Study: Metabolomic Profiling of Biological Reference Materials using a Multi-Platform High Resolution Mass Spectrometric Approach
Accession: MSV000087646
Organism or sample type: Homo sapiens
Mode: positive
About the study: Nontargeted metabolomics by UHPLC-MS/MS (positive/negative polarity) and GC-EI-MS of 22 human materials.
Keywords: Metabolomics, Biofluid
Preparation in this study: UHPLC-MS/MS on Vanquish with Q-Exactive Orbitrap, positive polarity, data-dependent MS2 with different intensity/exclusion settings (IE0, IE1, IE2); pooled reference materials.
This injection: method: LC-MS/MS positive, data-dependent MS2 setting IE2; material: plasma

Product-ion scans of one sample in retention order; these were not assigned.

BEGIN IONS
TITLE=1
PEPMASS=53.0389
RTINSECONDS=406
51.0233 7
53.0389 100
END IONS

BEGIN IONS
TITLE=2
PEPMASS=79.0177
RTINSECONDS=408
51.0233 3
52.0309 3
53.0024 12
53.0047 2
53.0388 12
55.0180 4
56.9650 100
58.5049 6
60.9867 4
61.0399 5
66.0955 2
66.8216 2
67.5100 24
76.5152 20
END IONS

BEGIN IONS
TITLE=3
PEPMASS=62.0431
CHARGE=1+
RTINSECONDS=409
54.2976 3
57.2795 4
62.0432 100
END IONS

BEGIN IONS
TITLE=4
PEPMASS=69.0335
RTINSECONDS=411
53.0025 9
69.0335 100
END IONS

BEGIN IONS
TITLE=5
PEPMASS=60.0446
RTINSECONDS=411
54.0059 4
60.0446 100
END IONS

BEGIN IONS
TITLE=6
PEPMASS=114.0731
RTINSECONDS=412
55.9346 2
68.0495 2
72.0807 3
72.9371 100
73.0467 5
86.0600 1
86.0713 2
90.9476 69
91.0573 18
108.9581 16
END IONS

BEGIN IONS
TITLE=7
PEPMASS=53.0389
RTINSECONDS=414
51.0233 7
53.0389 100
END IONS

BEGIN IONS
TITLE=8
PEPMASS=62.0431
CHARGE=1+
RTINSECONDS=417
51.1277 3
56.8007 3
59.5898 3
62.0432 100
END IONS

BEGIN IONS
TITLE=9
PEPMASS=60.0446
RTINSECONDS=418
54.0059 1
60.0446 100
END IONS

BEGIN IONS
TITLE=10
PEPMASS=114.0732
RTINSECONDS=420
55.9346 2
68.0496 2
72.0807 2
72.9371 100
73.0468 3
86.0712 1
90.9476 68
91.0573 14
108.9582 17
END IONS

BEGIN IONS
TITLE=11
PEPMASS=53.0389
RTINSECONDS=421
50.0154 3
51.0233 6
53.0389 100
END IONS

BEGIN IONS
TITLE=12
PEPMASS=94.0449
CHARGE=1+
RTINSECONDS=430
53.0389 26
60.9440 9
71.0290 100
80.0343 41
92.0524 10
END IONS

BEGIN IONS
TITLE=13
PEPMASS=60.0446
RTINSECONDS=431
60.0446 100
60.0527 21
60.0810 35
END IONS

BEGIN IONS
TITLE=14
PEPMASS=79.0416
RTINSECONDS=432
50.0154 2
52.0310 9
53.0025 51
53.0389 4
53.9977 2
54.0102 2
55.0181 15
56.9650 82
58.5047 3
67.5099 22
71.0127 3
76.5150 25
77.0124 2
79.0415 100
END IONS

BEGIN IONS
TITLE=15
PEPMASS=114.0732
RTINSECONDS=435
55.9346 2
72.0807 2
72.9371 100
73.0467 3
90.9475 65
91.0572 12
108.9582 16
END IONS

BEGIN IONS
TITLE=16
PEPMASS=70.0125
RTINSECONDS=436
53.0026 3
53.0389 3
56.9650 100
58.5048 3
59.9281 2
67.5099 37
68.0494 6
END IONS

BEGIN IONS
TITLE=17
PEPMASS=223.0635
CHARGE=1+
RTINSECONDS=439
82.9438 7
180.9820 8
182.0126 9
200.0230 37
207.0321 10
218.0337 61
223.0636 100
END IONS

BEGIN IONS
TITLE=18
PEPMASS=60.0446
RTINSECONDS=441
60.0446 100
60.0810 20
END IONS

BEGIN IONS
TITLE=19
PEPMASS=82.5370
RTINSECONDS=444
53.0026 7
55.0545 39
56.0497 3
58.9980 16
59.9988 3
60.0218 4
61.9704 3
62.0241 4
69.0271 5
71.0291 100
72.0306 3
77.0083 11
80.0342 39
80.0576 5
END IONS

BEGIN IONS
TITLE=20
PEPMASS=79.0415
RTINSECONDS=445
50.0154 2
51.0233 2
52.0311 8
53.0025 54
53.0389 3
55.0181 13
56.9650 72
58.5048 3
64.0182 3
67.5099 17
71.0126 3
76.5151 22
77.0128 3
79.0416 100
END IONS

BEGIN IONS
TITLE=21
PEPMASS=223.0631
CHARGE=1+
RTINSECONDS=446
51.9881 8
55.9226 8
66.0234 10
110.0937 11
150.0314 50
156.0009 13
162.0320 14
180.0425 11
193.0370 34
200.0230 19
207.0321 18
218.0329 17
223.0653 100
END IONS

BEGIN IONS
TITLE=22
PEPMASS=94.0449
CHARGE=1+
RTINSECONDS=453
53.0388 15
54.0421 5
71.0291 100
80.0342 31
92.0575 10
92.0812 5
END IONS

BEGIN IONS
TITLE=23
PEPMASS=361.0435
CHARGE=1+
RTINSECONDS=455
174.0419 6
239.0554 17
240.0640 8
248.1148 4
272.0333 5
275.0318 20
280.0443 5
282.0628 8
283.0695 8
309.0508 6
316.0226 76
325.0677 5
326.0750 45
361.0442 100
END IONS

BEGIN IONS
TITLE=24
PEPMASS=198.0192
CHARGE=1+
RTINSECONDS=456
137.9871 100
180.0088 15
198.0193 44
END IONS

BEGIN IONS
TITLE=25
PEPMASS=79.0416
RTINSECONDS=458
50.0154 2
51.0232 3
52.0311 8
53.0025 54
53.0388 3
53.9977 2
55.0182 13
56.9650 67
58.5047 2
64.0182 2
67.5099 18
71.0127 2
76.5151 17
79.0416 100
END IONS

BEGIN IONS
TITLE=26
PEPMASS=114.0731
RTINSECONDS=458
55.9346 1
68.0496 2
72.0807 2
72.9371 100
73.0467 4
86.0714 1
90.9476 64
91.0573 17
108.9582 17
END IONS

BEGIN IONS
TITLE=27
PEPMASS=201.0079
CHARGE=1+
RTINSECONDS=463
58.0273 2
72.0000 2
92.9492 3
94.0412 100
94.8681 3
120.0569 3
121.0285 3
155.9739 3
172.9595 34
173.0722 3
177.9547 3
END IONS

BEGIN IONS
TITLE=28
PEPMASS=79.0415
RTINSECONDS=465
50.0153 2
52.0310 8
53.0025 53
53.0389 2
53.9978 1
54.0104 2
55.0181 14
56.9650 58
58.5048 2
61.0398 2
67.5098 13
71.0127 2
76.5150 15
79.0415 100
END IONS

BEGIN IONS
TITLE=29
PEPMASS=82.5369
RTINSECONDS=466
53.0025 4
53.0388 3
55.0545 30
56.0497 4
58.9979 14
59.9987 3
60.0217 3
62.0239 3
71.0290 100
77.0081 16
80.0343 37
80.0574 4
END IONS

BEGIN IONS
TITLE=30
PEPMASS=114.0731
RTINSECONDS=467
55.9345 1
68.0496 1
72.0807 2
72.9370 100
73.0466 4
90.9475 65
91.0571 20
108.9581 16
END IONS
